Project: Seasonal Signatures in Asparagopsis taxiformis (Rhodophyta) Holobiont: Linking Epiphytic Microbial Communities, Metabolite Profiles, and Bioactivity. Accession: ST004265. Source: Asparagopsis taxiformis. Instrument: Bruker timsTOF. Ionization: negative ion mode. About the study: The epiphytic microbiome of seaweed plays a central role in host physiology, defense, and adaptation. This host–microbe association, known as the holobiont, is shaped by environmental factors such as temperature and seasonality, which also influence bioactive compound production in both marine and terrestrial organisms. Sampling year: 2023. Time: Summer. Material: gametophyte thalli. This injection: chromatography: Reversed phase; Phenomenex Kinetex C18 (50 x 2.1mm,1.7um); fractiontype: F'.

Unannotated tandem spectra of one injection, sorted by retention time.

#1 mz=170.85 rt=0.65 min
# Peak m/z|RelativeIntensity
170.84|100

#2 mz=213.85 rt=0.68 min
# Peak m/z|RelativeIntensity
170.84|100

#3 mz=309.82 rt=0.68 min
# Peak m/z|RelativeIntensity
126.91|100

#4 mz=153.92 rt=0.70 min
# Peak m/z|RelativeIntensity
126.90|100

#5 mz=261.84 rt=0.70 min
# Peak m/z|RelativeIntensity
120.91|6
126.91|100
202.83|5

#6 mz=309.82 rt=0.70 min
# Peak m/z|RelativeIntensity
126.90|100
266.82|7

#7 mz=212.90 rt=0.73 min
# Peak m/z|RelativeIntensity
170.84|100

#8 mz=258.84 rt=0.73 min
# Peak m/z|RelativeIntensity
120.91|100
258.85|33

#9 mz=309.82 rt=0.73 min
# Peak m/z|RelativeIntensity
126.91|100

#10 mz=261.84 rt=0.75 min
# Peak m/z|RelativeIntensity
120.91|11
126.91|100
216.89|7

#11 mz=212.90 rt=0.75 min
# Peak m/z|RelativeIntensity
158.84|19
170.84|100

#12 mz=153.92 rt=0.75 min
# Peak m/z|RelativeIntensity
126.91|100

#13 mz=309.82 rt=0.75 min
# Peak m/z|RelativeIntensity
126.90|100
250.92|4
266.82|6
269.90|6

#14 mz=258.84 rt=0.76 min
# Peak m/z|RelativeIntensity
118.91|100
258.84|83
258.85|88

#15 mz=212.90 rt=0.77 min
# Peak m/z|RelativeIntensity
170.85|100

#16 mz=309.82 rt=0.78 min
# Peak m/z|RelativeIntensity
126.91|100

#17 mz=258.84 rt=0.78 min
# Peak m/z|RelativeIntensity
120.91|73
258.84|100

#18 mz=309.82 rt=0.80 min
# Peak m/z|RelativeIntensity
126.91|100
266.82|8

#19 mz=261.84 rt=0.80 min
# Peak m/z|RelativeIntensity
120.91|7
126.91|100
218.83|5

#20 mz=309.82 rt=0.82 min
# Peak m/z|RelativeIntensity
126.91|100
266.82|11

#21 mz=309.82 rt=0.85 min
# Peak m/z|RelativeIntensity
126.91|100
266.81|4

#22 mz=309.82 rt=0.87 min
# Peak m/z|RelativeIntensity
126.90|100
266.82|6

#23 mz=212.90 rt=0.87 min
# Peak m/z|RelativeIntensity
170.84|100

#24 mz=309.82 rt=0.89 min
# Peak m/z|RelativeIntensity
126.71|5
126.91|100
230.85|5
256.87|5
266.82|6

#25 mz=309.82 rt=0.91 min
# Peak m/z|RelativeIntensity
126.90|100
266.82|8

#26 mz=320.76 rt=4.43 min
# Peak m/z|RelativeIntensity
126.91|100

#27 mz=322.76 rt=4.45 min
# Peak m/z|RelativeIntensity
126.90|100

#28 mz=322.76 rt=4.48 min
# Peak m/z|RelativeIntensity
126.90|100

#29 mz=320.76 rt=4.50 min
# Peak m/z|RelativeIntensity
126.91|100

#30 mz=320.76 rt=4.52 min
# Peak m/z|RelativeIntensity
126.90|100

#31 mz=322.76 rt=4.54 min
# Peak m/z|RelativeIntensity
126.90|100

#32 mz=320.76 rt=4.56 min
# Peak m/z|RelativeIntensity
126.90|100
239.08|64

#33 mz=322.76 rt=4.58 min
# Peak m/z|RelativeIntensity
126.89|42
126.91|100

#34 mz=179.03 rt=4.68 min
# Peak m/z|RelativeIntensity
120.02|100

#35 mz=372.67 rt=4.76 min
# Peak m/z|RelativeIntensity
160.84|100

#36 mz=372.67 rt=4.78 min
# Peak m/z|RelativeIntensity
160.84|100

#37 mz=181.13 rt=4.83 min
# Peak m/z|RelativeIntensity
180.84|100

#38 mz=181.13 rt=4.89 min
# Peak m/z|RelativeIntensity
179.84|100
180.84|100

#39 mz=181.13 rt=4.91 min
# Peak m/z|RelativeIntensity
180.84|100

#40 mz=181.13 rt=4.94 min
# Peak m/z|RelativeIntensity
180.84|100
